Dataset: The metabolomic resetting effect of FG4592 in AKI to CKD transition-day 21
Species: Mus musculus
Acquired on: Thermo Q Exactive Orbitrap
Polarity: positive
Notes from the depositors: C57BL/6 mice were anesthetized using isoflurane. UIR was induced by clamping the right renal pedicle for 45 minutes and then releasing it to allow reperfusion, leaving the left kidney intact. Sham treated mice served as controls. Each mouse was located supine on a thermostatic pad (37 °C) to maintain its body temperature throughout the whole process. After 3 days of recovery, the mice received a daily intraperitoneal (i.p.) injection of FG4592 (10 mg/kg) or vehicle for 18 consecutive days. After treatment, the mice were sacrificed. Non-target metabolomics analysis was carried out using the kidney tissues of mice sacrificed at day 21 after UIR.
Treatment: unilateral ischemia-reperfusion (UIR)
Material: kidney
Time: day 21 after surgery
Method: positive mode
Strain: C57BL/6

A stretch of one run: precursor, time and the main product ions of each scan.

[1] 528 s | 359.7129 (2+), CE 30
67.0163 : 101
89.0601 : 1000
94.7999 : 66
133.0858 : 518
150.1297 : 68
177.1134 : 143
274.0532 : 81
374.9309 : 61
437.2386 : 76
481.2653 : 154
525.2888 : 291
556.9179 : 73
569.3176 : 373
597.5407 : 78

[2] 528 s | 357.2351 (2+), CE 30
73.0290 : 65
80.0550 : 127
87.0443 : 90
89.0602 : 1000
102.0676 : 156
107.0704 : 57
124.0808 : 97
133.0859 : 584
146.0940 : 53
177.1121 : 134

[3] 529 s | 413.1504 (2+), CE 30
76.0222 : 144
122.0272 : 1000
239.1176 : 632
239.6182 : 225
245.6038 : 127
253.1150 : 642
253.6171 : 194
260.1237 : 595
260.6249 : 191
274.1207 : 832
274.6216 : 358
283.1265 : 202
583.2543 : 378
584.2613 : 171

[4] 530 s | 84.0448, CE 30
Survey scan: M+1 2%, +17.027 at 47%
55.0551 : 11
56.0503 : 180
57.0343 : 8
84.0449 : 1000

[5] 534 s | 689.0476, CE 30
593.9633 : 1000
630.0984 : 983

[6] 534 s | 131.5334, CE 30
85.0482 : 50
86.0969 : 1000
87.0044 : 103
88.0046 : 55
97.0099 : 101

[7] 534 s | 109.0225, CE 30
67.0549 : 44
86.0068 : 102
87.0045 : 1000
94.0123 : 53
96.0097 : 262

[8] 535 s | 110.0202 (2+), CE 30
69.0705 : 90
77.9991 : 42
87.0045 : 1000
87.5060 : 55
96.0097 : 245
98.5124 : 161
113.9639 : 217
131.9743 : 206

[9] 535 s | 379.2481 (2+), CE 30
73.0290 : 92
80.0550 : 150
87.0446 : 70
89.0602 : 1000
102.0679 : 183
107.0706 : 56
124.0809 : 110
133.0859 : 580
134.0898 : 40
155.0989 : 45
177.1124 : 176

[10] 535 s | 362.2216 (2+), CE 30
73.0290 : 160
80.0549 : 313
87.0444 : 67
89.0602 : 1000
102.0679 : 142
124.0810 : 45
133.0858 : 430

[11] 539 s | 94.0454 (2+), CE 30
53.0394 : 109
59.5219 : 96
67.0549 : 69
68.5270 : 85
71.0297 : 1000
71.5303 : 131
72.0283 : 63
78.0374 : 65
80.0349 : 579
80.5354 : 78
82.5375 : 241
91.0547 : 305
91.5428 : 73
105.0450 : 85

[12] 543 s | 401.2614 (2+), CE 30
73.0290 : 68
80.0548 : 128
87.0444 : 81
89.0601 : 1000
102.0678 : 153
107.0708 : 48
124.0806 : 105
133.0859 : 664
146.0936 : 53
155.0989 : 54
177.1119 : 145

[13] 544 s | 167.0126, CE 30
84.9602 : 430
102.9705 : 108
120.0809 : 1000
120.9810 : 64
121.0843 : 148
142.9669 : 55
143.9968 : 61
149.0233 : 258

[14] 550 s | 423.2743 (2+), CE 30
73.0290 : 63
80.0548 : 141
87.0444 : 105
89.0601 : 1000
102.0678 : 105
124.0808 : 102
133.0859 : 638
146.0936 : 63
177.1119 : 177

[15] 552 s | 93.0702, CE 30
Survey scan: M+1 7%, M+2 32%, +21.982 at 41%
51.0238 : 44
53.0394 : 347
62.0244 : 44
71.0297 : 1000
78.0375 : 49
80.0349 : 548
87.0426 : 44
89.0401 : 44
91.0546 : 974
93.0702 : 987

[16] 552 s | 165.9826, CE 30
84.9601 : 127
120.0809 : 1000
142.9669 : 81
149.0233 : 72

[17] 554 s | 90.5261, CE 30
70.0657 : 67
72.0814 : 1000
73.0846 : 55

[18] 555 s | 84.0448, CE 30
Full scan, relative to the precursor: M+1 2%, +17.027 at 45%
56.0503 : 189
84.0449 : 1000

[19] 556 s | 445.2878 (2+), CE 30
80.0550 : 112
86.0969 : 42
87.0446 : 93
89.0601 : 1000
91.0578 : 65
102.0679 : 122
107.0704 : 59
124.0810 : 139
133.0859 : 621
177.1120 : 161
216.1233 : 42
359.0277 : 96

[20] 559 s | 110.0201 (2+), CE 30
69.0705 : 85
87.0045 : 1000
87.5061 : 47
96.0097 : 304
98.5124 : 151
113.9639 : 215
131.9742 : 194

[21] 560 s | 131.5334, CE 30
85.0482 : 52
86.0969 : 1000
87.0044 : 123
88.0046 : 75
97.0099 : 113

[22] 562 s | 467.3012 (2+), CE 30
80.0552 : 185
87.0449 : 140
89.0602 : 1000
102.0680 : 143
124.0812 : 61
133.0859 : 620
155.0996 : 48
164.1051 : 60
177.1129 : 193

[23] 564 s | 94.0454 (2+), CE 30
53.0394 : 136
59.5218 : 93
67.0550 : 64
68.5270 : 77
71.0297 : 1000
71.5302 : 146
72.0285 : 62
80.0349 : 548
80.5355 : 83
82.5375 : 217
91.0546 : 263
91.5428 : 60
105.0451 : 77
118.0351 : 59

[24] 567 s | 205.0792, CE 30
57.0706 : 413
149.0232 : 1000
150.0265 : 51
205.0792 : 162

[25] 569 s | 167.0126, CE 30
84.9602 : 343
102.9706 : 104
120.0809 : 1000
120.9810 : 65
121.0843 : 146
142.9669 : 52
143.9967 : 56
149.0233 : 202

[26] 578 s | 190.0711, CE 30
149.0233 : 1000
150.0266 : 58
167.0553 : 77

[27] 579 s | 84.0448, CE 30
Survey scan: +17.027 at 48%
55.0550 : 9
56.0503 : 176
57.0342 : 8
84.0449 : 1000

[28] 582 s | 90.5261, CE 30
70.0657 : 56
72.0814 : 1000
73.0846 : 48

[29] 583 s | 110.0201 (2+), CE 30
69.0705 : 83
87.0045 : 1000
87.5059 : 49
96.0097 : 359
97.0098 : 49
98.5124 : 173
113.9639 : 246
131.9743 : 224

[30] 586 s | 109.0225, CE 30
86.0068 : 90
87.0045 : 1000
94.0122 : 48
96.0097 : 251

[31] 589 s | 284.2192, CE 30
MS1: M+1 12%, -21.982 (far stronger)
283.2253 : 5
284.2195 : 1000
284.2928 : 100

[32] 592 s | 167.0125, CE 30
84.9601 : 347
102.9705 : 99
120.0809 : 1000
120.9809 : 49
121.0843 : 135
142.9669 : 58
143.9968 : 45
149.0233 : 198

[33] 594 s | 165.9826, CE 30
84.9602 : 98
120.0809 : 1000
142.9669 : 70
149.0232 : 61

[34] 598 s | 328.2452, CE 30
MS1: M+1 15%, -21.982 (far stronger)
328.2457 : 1000

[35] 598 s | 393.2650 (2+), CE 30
57.0707 : 212
71.0861 : 249
87.0446 : 65
89.0602 : 837
92.6722 : 51
99.0809 : 145
107.0705 : 62
133.0860 : 559
134.0898 : 61
149.0234 : 1000
150.0266 : 553
155.0103 : 80
167.0335 : 144
177.1122 : 60

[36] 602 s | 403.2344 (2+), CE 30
90.0919 : 18
92.6747 : 28
102.0908 : 17
113.5357 : 17
114.4711 : 18
128.8413 : 18
143.2246 : 17
163.0743 : 21
238.1604 : 39
297.0638 : 95
315.0759 : 22
403.2350 : 1000
447.2871 : 37
475.3198 : 36

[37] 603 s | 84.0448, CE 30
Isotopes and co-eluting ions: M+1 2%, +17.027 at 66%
56.0503 : 182
84.0449 : 1000

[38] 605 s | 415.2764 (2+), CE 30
81.0703 : 51
87.0447 : 52
89.0601 : 1000
99.0810 : 129
119.0523 : 41
133.0858 : 614
177.1127 : 117

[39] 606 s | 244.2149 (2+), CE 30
57.0706 : 115
58.0659 : 1000
86.0970 : 99
112.0508 : 168
113.0349 : 281
123.1171 : 102
140.1434 : 639
207.6703 : 395
208.1723 : 127
216.1013 : 57
235.1657 : 43
244.2132 : 190
348.2865 : 319
374.3033 : 168

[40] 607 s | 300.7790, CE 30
58.0659 : 1000
59.0692 : 43
140.1433 : 539
141.1469 : 68
263.7327 : 118
264.2342 : 68

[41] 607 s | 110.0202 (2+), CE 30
69.0705 : 77
87.0045 : 1000
87.5062 : 56
96.0096 : 336
97.0098 : 49
98.5123 : 152
113.9639 : 225
131.9743 : 198

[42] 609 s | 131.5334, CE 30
85.0481 : 65
86.0968 : 1000
87.0044 : 200
88.0046 : 112
96.0096 : 45
97.0098 : 184
98.0075 : 52

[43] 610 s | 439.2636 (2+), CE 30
72.0814 : 20
89.0600 : 23
90.0917 : 7
133.0857 : 8
135.0806 : 33
140.5989 : 10
209.1172 : 23
235.6483 : 11
260.1752 : 9
266.2841 : 23
439.2638 : 1000
448.2707 : 8
475.3200 : 9
519.3432 : 25

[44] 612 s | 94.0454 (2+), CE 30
53.0394 : 121
59.5217 : 77
68.5271 : 77
71.0297 : 1000
71.5302 : 119
72.0284 : 64
78.0374 : 73
80.0349 : 469
80.5354 : 69
82.5376 : 275
91.0546 : 255
91.5427 : 61
94.0455 : 65
105.0448 : 77

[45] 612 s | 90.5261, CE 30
70.0658 : 43
72.0814 : 1000
73.0847 : 57

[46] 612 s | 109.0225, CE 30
67.0549 : 59
86.0068 : 104
87.0045 : 1000
94.0123 : 50
96.0096 : 264

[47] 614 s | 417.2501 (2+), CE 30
58.0658 : 21
90.0916 : 13
102.0917 : 17
135.0804 : 92
191.1065 : 13
209.1169 : 61
238.1617 : 86
238.6633 : 23
374.2312 : 7
404.2422 : 8
417.2507 : 1000
430.2592 : 7
475.3170 : 102
476.3192 : 38

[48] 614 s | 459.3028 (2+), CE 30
87.0445 : 94
89.0601 : 1000
93.0371 : 46
99.0808 : 47
119.0524 : 201
133.0860 : 706
147.0474 : 124
163.0784 : 133
177.1121 : 125

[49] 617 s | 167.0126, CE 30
84.9602 : 392
102.9705 : 113
120.0809 : 1000
120.9809 : 65
121.0842 : 146
142.9668 : 50
143.9966 : 49
149.0233 : 164

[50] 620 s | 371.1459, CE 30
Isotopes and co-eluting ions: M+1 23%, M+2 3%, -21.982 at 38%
91.0579 : 7
371.1461 : 1000

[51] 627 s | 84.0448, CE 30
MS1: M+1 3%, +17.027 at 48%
55.0550 : 8
56.0503 : 188
57.0343 : 10
84.0449 : 1000

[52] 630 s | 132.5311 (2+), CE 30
86.0969 : 1000
87.1002 : 67
88.0046 : 76
89.0023 : 64
97.0099 : 120
98.0075 : 96
99.5125 : 73
100.5102 : 57

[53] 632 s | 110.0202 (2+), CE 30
69.0705 : 64
86.0068 : 40
87.0045 : 1000
87.5061 : 52
96.0097 : 333
97.0099 : 56
98.5123 : 133
113.9638 : 252
131.9743 : 213

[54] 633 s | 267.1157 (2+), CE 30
71.0863 : 88
88.0395 : 220
89.0476 : 57
92.6741 : 151
106.9856 : 45
136.0618 : 1000
146.0600 : 156
152.9913 : 227
226.1595 : 42
322.2270 : 50
336.2433 : 517
337.2465 : 106

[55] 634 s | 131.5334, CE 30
85.0482 : 65
86.0969 : 1000
87.0044 : 192
88.0046 : 137
96.0097 : 44
97.0099 : 235
98.0075 : 60

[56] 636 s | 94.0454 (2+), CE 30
53.0394 : 111
59.5218 : 88
67.0549 : 65
68.5270 : 95
71.0297 : 1000
71.5303 : 124
72.0284 : 73
80.0349 : 610
80.5354 : 92
82.5376 : 298
83.0382 : 64
91.0547 : 244
91.5428 : 96
105.0451 : 76

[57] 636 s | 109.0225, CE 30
77.9990 : 47
86.0069 : 101
87.0045 : 1000
94.0122 : 43
96.0097 : 256

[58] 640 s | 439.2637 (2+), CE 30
72.0812 : 14
90.0917 : 76
92.6740 : 78
135.0802 : 90
155.0114 : 14
266.2843 : 92
267.2883 : 43
270.6548 : 13
284.2943 : 56
420.2852 : 16
439.2637 : 1000
504.2951 : 48
692.6724 : 13
788.4291 : 24

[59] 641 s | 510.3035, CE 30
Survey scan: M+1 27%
140.0681 : 1000

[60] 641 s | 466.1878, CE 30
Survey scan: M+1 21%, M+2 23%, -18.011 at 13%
245.1124 : 58
256.8349 : 57
271.7996 : 58
294.3136 : 82
344.1105 : 57
345.1146 : 296
363.1257 : 530
371.1309 : 1000
372.1316 : 107
381.1371 : 109
384.1383 : 72
389.1417 : 352
412.1563 : 67
418.8341 : 57

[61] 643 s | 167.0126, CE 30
84.9602 : 285
102.9706 : 82
120.0809 : 1000
121.0843 : 161
142.9668 : 48
143.9966 : 44
149.0233 : 146

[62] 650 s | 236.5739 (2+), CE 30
104.0709 : 91
107.0856 : 87
131.0855 : 1000
135.0804 : 220
172.9775 : 179
177.0545 : 51
190.9885 : 84
209.1172 : 224
219.1375 : 49
222.1397 : 104
241.0156 : 178

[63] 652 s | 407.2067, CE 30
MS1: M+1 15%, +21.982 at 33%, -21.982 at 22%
89.0599 : 56
126.0228 : 46
259.9336 : 52
273.2179 : 358
289.2138 : 97
291.2295 : 1000
292.2325 : 109
309.2400 : 529
310.2456 : 52
322.2682 : 47
353.1757 : 93
371.1852 : 278
389.1954 : 503
407.2047 : 193

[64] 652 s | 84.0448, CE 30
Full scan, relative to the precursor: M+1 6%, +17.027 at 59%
56.0503 : 186
84.0449 : 1000

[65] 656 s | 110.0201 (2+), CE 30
69.0705 : 71
87.0044 : 1000
96.0096 : 341
97.0098 : 62
98.5123 : 179
113.9638 : 245
131.9742 : 231

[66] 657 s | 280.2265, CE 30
57.0706 : 299
149.0232 : 1000
150.0265 : 220

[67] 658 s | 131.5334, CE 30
85.0481 : 77
86.0968 : 1000
87.0044 : 232
88.0046 : 203
89.0022 : 54
96.0096 : 59
97.0098 : 303
98.0074 : 72
111.0203 : 40

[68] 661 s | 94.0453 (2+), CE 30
53.0394 : 107
54.0346 : 64
59.5218 : 81
67.0548 : 72
68.5270 : 77
71.0297 : 1000
71.5301 : 138
78.0373 : 72
80.0349 : 512
80.5354 : 67
82.5375 : 248
91.0546 : 218
91.5428 : 53
105.0451 : 49

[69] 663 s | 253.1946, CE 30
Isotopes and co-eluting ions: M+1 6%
81.0702 : 22
86.0971 : 16
95.0860 : 40
104.1072 : 22
109.1012 : 24
119.0858 : 18
121.1008 : 17
123.1174 : 16
135.0800 : 20
147.0812 : 35
197.1320 : 19
211.1470 : 22
238.1707 : 27
253.1948 : 1000

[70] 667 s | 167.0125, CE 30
84.9601 : 266
102.9706 : 78
120.0809 : 1000
120.9808 : 43
121.0843 : 138
142.9668 : 61
149.0232 : 133

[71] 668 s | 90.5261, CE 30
70.0657 : 51
72.0813 : 1000
73.0847 : 43

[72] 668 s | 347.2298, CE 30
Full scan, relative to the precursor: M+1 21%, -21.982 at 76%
136.0618 : 22
347.2301 : 1000

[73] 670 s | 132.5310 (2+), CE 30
86.0968 : 1000
87.1000 : 68
88.0046 : 125
89.0023 : 103
97.0098 : 196
98.0075 : 159
99.5125 : 106
100.5102 : 108
108.5176 : 48
109.5154 : 45

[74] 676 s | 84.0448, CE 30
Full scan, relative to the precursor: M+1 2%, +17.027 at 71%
55.0549 : 7
56.0503 : 180
84.0449 : 1000

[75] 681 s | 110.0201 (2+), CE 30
69.0705 : 62
87.0045 : 1000
87.5062 : 57
88.0045 : 47
96.0096 : 336
97.0098 : 100
98.5124 : 175
113.9639 : 249
131.9742 : 192

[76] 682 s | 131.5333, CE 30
85.0482 : 74
86.0969 : 1000
87.0044 : 240
88.0046 : 288
89.0023 : 71
96.0097 : 64
97.0098 : 452
98.0075 : 119
106.0150 : 53
111.0204 : 48
113.9639 : 40
115.9642 : 57

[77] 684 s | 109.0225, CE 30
86.0068 : 105
87.0045 : 1000
96.0096 : 254

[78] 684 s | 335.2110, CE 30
88.0760 : 42
132.1018 : 44
146.1173 : 42
228.2319 : 551
229.2353 : 135
272.2581 : 1000
273.2614 : 318
316.2852 : 51
335.2122 : 240

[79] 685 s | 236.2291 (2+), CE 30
57.0707 : 269
67.0548 : 82
85.0651 : 188
123.1172 : 85
131.0855 : 577
166.1691 : 60
172.9774 : 162
186.1852 : 1000
186.6867 : 265
189.1598 : 95
190.9874 : 61
270.2790 : 142
331.3312 : 531
332.3357 : 105

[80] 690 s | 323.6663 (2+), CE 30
57.0706 : 517
71.0862 : 308
76.0399 : 155
84.0448 : 1000
92.6738 : 385
106.0865 : 351
123.1171 : 348
130.0502 : 666
149.0234 : 400
202.1068 : 151
228.1251 : 367
236.1931 : 166
241.1327 : 294
340.2507 : 325

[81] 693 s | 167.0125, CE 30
84.9602 : 167
102.9705 : 53
120.0809 : 1000
121.0842 : 140
142.9669 : 64
149.0232 : 127

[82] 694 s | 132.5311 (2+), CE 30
86.0969 : 1000
87.1001 : 67
88.0046 : 221
89.0023 : 162
97.0098 : 353
98.0075 : 270
99.5125 : 195
100.5102 : 148
106.0150 : 49
107.0127 : 47
108.5177 : 97
109.5154 : 63
115.9642 : 43

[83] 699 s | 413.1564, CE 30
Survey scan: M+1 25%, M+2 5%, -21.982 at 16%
58.3218 : 18
87.3845 : 20
88.3158 : 19
98.1285 : 17
144.3511 : 20
197.3809 : 22
389.4191 : 22
413.1566 : 1000

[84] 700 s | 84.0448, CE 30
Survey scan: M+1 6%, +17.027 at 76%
56.0502 : 176
84.0448 : 1000

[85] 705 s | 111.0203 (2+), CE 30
55.0550 : 83
69.0705 : 324
87.0045 : 1000
87.5059 : 72
88.0046 : 206
88.5035 : 142
96.0097 : 335
97.0098 : 437
98.0075 : 95
98.5124 : 155
106.0151 : 76
113.9638 : 230
115.9642 : 78
131.9743 : 213

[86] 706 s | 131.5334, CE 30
85.0482 : 81
86.0968 : 1000
87.0044 : 313
88.0046 : 485
89.0023 : 112
96.0096 : 69
97.0098 : 754
98.0075 : 189
106.0150 : 90
111.0203 : 91
113.9637 : 46
115.9642 : 95

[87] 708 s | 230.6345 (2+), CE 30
57.0707 : 591
71.0864 : 389
72.0452 : 272
86.0970 : 105
92.6747 : 98
129.0697 : 121
157.1015 : 250
165.9633 : 144
185.1332 : 271
189.0913 : 224
212.0907 : 107
228.1256 : 1000
259.0899 : 389
285.1058 : 295

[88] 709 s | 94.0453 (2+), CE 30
53.0394 : 129
54.0346 : 97
59.5217 : 84
68.5270 : 95
71.0297 : 1000
71.5302 : 150
72.0284 : 71
78.0375 : 58
80.0348 : 517
80.5357 : 83
82.5375 : 274
91.0546 : 236
91.5428 : 92
105.0449 : 88

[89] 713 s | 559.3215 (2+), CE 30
92.6747 : 8
98.9844 : 29
109.0284 : 12
135.0802 : 80
173.0961 : 11
209.1176 : 29
238.1613 : 28
261.0367 : 23
380.2330 : 28
475.3154 : 45
476.3214 : 11
559.3210 : 1000
714.3984 : 9
759.4603 : 26

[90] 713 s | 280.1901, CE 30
57.0706 : 317
149.0231 : 1000
150.0265 : 212

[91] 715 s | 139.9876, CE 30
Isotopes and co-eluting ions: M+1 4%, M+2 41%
98.9845 : 105
100.0759 : 1000
116.9720 : 107
